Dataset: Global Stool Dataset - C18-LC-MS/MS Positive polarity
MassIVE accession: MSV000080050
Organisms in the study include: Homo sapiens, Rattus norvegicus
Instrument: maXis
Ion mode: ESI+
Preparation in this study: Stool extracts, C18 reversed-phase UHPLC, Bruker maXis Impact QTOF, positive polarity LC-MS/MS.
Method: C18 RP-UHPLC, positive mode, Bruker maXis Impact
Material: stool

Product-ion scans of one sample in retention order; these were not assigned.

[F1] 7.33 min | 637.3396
347.1617	3
346.1555	23
345.1522	100
343.1936	2
323.1780	2
316.1730	4
315.1782	3
287.1754	2
286.2019	2
209.0922	2
181.1070	5
180.1061	26

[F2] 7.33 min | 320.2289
320.2304	100
317.6605	13
276.0939	9
238.1847	10
227.1184	15
209.0473	10
200.0377	9
196.0710	9
192.1027	8
187.1511	9
185.1388	9
183.1266	9
180.1111	9
177.0978	10
177.0105	10
173.1364	10
169.1078	9
166.0845	10
165.1335	9
161.1096	11
156.0904	8
153.9597	11
151.1095	11
149.0609	9
147.0839	19
147.0410	9
145.0697	9
134.0962	16
133.1009	9
124.0434	10
123.0470	32
119.0889	9
117.0666	9
113.0287	10
112.0881	8
108.0811	15

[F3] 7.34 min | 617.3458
617.3511	23
615.3552	14
598.4263	17
493.2564	16
478.2420	14
448.2663	14
373.1519	14
371.1898	17
355.2556	16
350.1190	15
329.1054	29
327.1908	15
326.1675	14
325.1607	54
315.1780	74
314.1602	20
313.1607	100
303.1715	31
294.1983	29
293.1962	49
213.1720	14
204.1435	21
203.0872	16
202.0896	94
198.0649	48
191.0663	15
180.1047	67
180.0501	39
168.1073	50
166.0913	23
156.0791	17
148.0791	14
146.0650	14
133.1027	17
126.0952	15
109.0346	16

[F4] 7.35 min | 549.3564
547.3658	12
534.3663	3
529.3544	4
455.3274	3
425.2783	3
424.2801	4
422.2499	4
397.1381	4
321.1842	4
303.1312	3
300.1918	7
299.1823	4
297.1731	3
297.1290	4
261.1129	3
258.1731	7
257.1710	38
255.1543	4
245.1717	8
240.1427	4
207.1192	4
201.1299	3
196.0960	3
192.0999	3
187.1093	5
181.1076	18
180.1064	100
180.0302	3
162.0907	5
150.0941	6
138.0927	5
136.1118	6
135.1040	6
134.1000	24
132.0826	6
124.0848	9

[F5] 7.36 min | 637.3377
634.4700	5
634.3894	7
575.2715	7
569.7117	4
510.2321	7
492.2455	4
478.2635	4
474.2119	6
444.2236	5
420.2036	5
370.2775	5
369.2534	5
347.1562	7
346.1574	26
345.1544	100
343.2137	5
342.1920	5
337.1513	4
316.1766	9
315.1743	13
313.1100	4
290.1531	5
257.1600	6
230.0942	7
219.0744	4
194.1257	6
187.1130	6
181.1075	10
180.1060	40
169.1009	5
168.1027	16
166.0970	8
149.0736	4
141.0590	4
138.1045	7
107.0531	4

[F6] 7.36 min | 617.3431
617.3429	23
615.3494	4
493.2543	4
492.2490	4
492.2036	4
367.1699	4
329.1035	18
328.1767	5
327.1755	10
326.1619	12
325.1585	43
317.1755	4
316.1770	9
315.1745	43
314.1642	15
313.1601	100
311.1434	3
293.1943	11
281.1675	8
275.1732	4
257.1731	5
203.0921	15
202.0887	52
198.0630	5
190.0923	4
188.0727	4
181.1120	6
180.1064	18
168.1046	6
166.0853	5
160.0793	3
156.0811	4
155.0754	5
151.0801	5
148.0763	12
146.0620	11

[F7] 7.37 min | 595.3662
471.2767	3
470.2772	7
345.1917	4
305.1935	3
304.1820	7
303.1791	28
181.1098	11
180.1069	100
124.0793	3

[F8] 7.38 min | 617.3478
617.3470	48
615.3343	3
614.4028	2
523.3094	3
493.2654	3
492.2710	5
491.1123	3
407.2260	3
367.1702	3
329.1026	7
328.1792	6
327.1741	16
326.1620	13
325.1597	62
317.1841	3
316.1783	14
315.1747	41
314.1618	23
313.1608	100
311.1416	3
303.1780	3
293.1901	4
283.1544	4
282.1813	4
281.1687	7
203.0925	15
202.0890	72
188.0697	5
181.1076	3
180.1056	11
168.1041	5
155.0714	7
148.0786	6
146.0608	4
141.0613	3
140.0762	3

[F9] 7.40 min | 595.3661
471.2801	2
470.2773	5
345.1891	4
305.1917	3
304.1818	7
303.1790	25
181.1092	11
180.1070	100
124.0788	5

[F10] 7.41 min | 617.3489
617.3474	26
493.2644	4
492.2531	5
368.1804	3
367.1759	3
345.1918	3
331.1615	2
329.1028	6
328.1791	4
327.1768	15
326.1628	11
325.1608	39
316.1817	8
315.1748	48
314.1660	17
313.1603	100
309.1923	3
303.1592	3
299.1462	2
287.1536	2
283.1949	3
282.1694	2
281.1703	5
203.0918	12
202.0894	63
191.1151	2
190.0867	3
188.0712	3
180.1055	11
178.0889	3
173.0871	2
169.1103	3
155.0760	3
148.0780	7
147.0704	4
146.0597	7

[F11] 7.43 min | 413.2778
413.2763	100
411.2600	19
397.3077	20
394.2191	26
312.1971	13
311.2425	12
305.1636	13
273.2403	16
259.1747	14
254.2020	14
247.1399	13
231.1302	13
226.1053	16
197.1027	16
192.0949	19
180.1054	17
177.1009	12
175.0304	13
174.1086	13
171.1236	12
169.1132	14
164.1111	13
161.0956	12
157.0860	12
153.0882	18
149.1371	12
147.1180	18
142.0336	14
139.0714	12
136.1149	13
133.1040	19
129.0591	15
122.1019	21
112.0884	14
107.0904	15
101.0663	14

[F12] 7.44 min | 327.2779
253.1192	13
249.1188	13
248.2056	12
243.0849	11
241.2197	11
234.2747	12
232.1649	12
231.1877	11
231.1272	14
228.1061	12
226.1230	12
222.0300	17
220.0870	17
215.1829	17
206.0531	15
205.1449	11
201.0910	11
196.0158	13
194.0366	12
189.1283	11
189.0299	11
185.0933	12
181.1155	27
180.1071	100
178.0174	11
176.1077	11
169.1200	11
169.1030	12
162.0930	14
159.0778	13
145.0988	16
125.1419	11
122.0996	14
110.0730	11
103.0543	13
95.0876	12

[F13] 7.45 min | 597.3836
305.1942	12
303.1781	3
181.1102	21
180.1092	100
126.0949	4

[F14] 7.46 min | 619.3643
619.3646	21
510.2423	2
367.1613	3
349.1516	3
328.1806	9
327.1770	32
325.1588	3
317.1807	3
316.1799	24
315.1763	100
313.1611	4
283.1861	3
203.0923	8
202.0890	62
181.1099	2
180.1061	15
148.0767	16

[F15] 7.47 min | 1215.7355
621.3710	8
620.3677	35
619.3645	100
618.3512	2
617.3480	6
328.1803	4
327.1765	18
316.1795	7
315.1766	37
202.0895	6

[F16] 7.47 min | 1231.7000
1231.6993	56
1229.6951	3
940.5137	3
939.5149	4
638.3389	3
637.3333	11
636.3325	38
635.3297	100
634.3102	3
633.3135	9
619.3627	2
512.2470	3
511.2459	15
510.2433	46
466.2509	3
457.2347	4
456.2298	13
385.1584	2
368.1646	3
367.1641	7
349.1489	8
331.1427	5
205.1124	2
155.0731	6
141.0589	2

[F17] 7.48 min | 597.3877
306.1978	5
305.1954	25
303.1783	3
182.1122	4
181.1106	46
180.1108	100
138.0945	4
126.0953	8
120.0841	2

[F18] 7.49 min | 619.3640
619.3636	21
510.2379	2
367.1636	3
349.1527	4
328.1811	6
327.1773	32
317.1830	3
316.1792	21
315.1765	100
283.1839	3
203.0918	8
202.0891	69
181.1096	2
180.1059	17
148.0771	13

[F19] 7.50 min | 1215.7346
621.3694	10
620.3661	40
619.3643	100
618.3536	2
617.3453	4
328.1797	4
327.1765	22
316.1798	9
315.1762	45
202.0887	8

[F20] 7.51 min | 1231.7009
1231.7006	47
1229.6661	3
939.5136	3
928.5101	2
927.5189	3
637.3338	10
636.3321	38
635.4406	2
635.3298	100
634.3178	2
633.3118	5
512.2392	3
511.2469	14
510.2421	42
474.2368	2
466.2479	3
457.2277	3
456.2294	15
403.1736	3
385.1551	3
368.1685	5
367.1623	10
349.1539	10
345.1597	2
331.1429	5
305.1956	3
205.1121	3
180.1066	3
173.0875	2
155.0729	9

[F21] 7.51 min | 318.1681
285.2480	10
258.0699	10
242.0782	31
237.0849	10
236.1432	10
235.0844	11
234.0402	10
230.1338	11
225.0703	12
224.0654	80
222.0524	11
206.0530	31
205.0878	10
204.0418	10
203.1453	9
196.0601	10
192.1408	11
189.1773	10
183.1000	10
181.1084	18
180.1372	11
180.1066	100
175.1495	13
171.0402	9
162.0976	12
162.0772	11
160.0430	10
151.8387	10
149.1374	10
147.1217	9
138.0915	23
134.0977	16
121.1100	16
107.9911	11
105.0703	10
93.0775	10

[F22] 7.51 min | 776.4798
486.2974	5
485.2963	25
484.2938	75
360.2086	4
359.2065	24
306.1990	4
305.1928	12
303.1777	5
181.1089	14
180.1062	100
155.0735	2
126.0946	2

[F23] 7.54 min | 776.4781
486.2967	4
485.2959	28
484.2931	78
360.2083	8
359.2056	25
305.1903	11
303.1775	5
181.1099	10
180.1053	100
155.0748	3
126.0942	2

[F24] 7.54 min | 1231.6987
1231.6957	58
1229.6689	8
939.4984	6
637.3281	8
636.3366	52
635.3270	100
634.3044	8
633.3091	11
632.2988	4
512.2455	7
511.2462	16
510.2416	61
508.2181	4
457.2289	7
456.2276	29
403.1607	5
385.1572	6
368.1671	6
367.1615	12
349.1531	11
331.1342	6
249.1413	7
235.1264	5
231.1288	4
217.1193	5
205.1125	13
199.0978	6
191.0934	4
180.1037	9
173.0850	7
159.0676	8
156.0753	5
155.0749	35
141.0568	10
126.0549	4
99.0454	5

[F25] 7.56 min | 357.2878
357.2875	96
339.2812	31
321.2581	22
290.2272	24
261.1845	41
247.1740	44
215.1822	41
209.1502	23
203.1852	25
203.1417	25
201.1677	38
195.1465	22
189.1668	41
189.1356	32
187.1535	39
177.1285	23
175.1508	43
173.1386	28
169.1058	22
163.1516	60
163.1174	29
161.1346	47
159.1227	60
157.1086	23
149.1353	52
147.1191	60
145.1078	25
135.1204	78
133.1040	100
127.0801	25
121.1048	78
119.0874	100
109.1043	85
107.0871	58
105.0710	81
95.0892	47

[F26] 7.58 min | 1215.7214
821.5682	3
821.5035	3
638.3678	5
637.3628	8
621.3578	11
620.3640	42
619.3604	100
618.3974	5
617.3467	11
616.3425	3
381.1807	5
367.1745	4
328.1817	6
327.1768	37
316.1811	8
315.1723	28
313.1295	3
305.1977	4
263.1562	4
205.1139	12
203.0952	6
202.0887	8
199.1021	5
191.0951	5
189.1165	3
180.1056	4
174.0785	4
173.0820	4
159.0708	5
156.0750	5
155.0727	25
143.0731	4
141.0577	11
127.0769	4
125.0667	5
100.8900	3

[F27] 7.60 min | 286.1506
286.1508	10
203.0652	2
202.0624	16
201.0595	100
174.0678	3
173.0629	10
172.0479	3
171.0481	24
159.0466	4
151.1021	3
150.0923	2
145.0644	2
144.0585	3
143.0526	26
136.0513	3
135.0476	32
117.0709	3
116.0605	3
115.0573	25
112.0804	4

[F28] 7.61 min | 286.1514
286.1511	12
202.0620	13
201.0597	100
173.0631	9
171.0483	22
159.0484	6
151.1021	4
144.0561	3
143.0526	24
136.0502	3
135.0474	27
115.0576	22

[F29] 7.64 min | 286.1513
286.1512	12
203.0644	2
202.0627	15
201.0597	100
173.0635	11
172.0514	3
171.0477	22
159.0482	7
151.1023	4
144.0559	3
143.0525	31
136.0504	3
135.0471	31
116.0595	4
115.0573	28
112.0784	3

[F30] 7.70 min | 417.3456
415.2945	95
381.3245	37
358.2930	48
357.2890	100
301.2145	49
295.1527	38
283.2397	33
273.2264	37
261.1887	46
253.1965	41
247.1719	39
243.2157	42
241.2022	56
211.1540	57
201.1682	51
187.1466	41
180.1041	35
175.1499	40
173.1418	78
171.1154	57
161.1370	66
159.1236	40
157.1065	39
149.1343	57
148.1243	34
147.1210	57
145.1059	45
133.1039	63
130.0677	57
123.1272	34
121.1041	38
120.0942	38
119.0890	42
109.1037	69
107.0902	33
95.0877	46
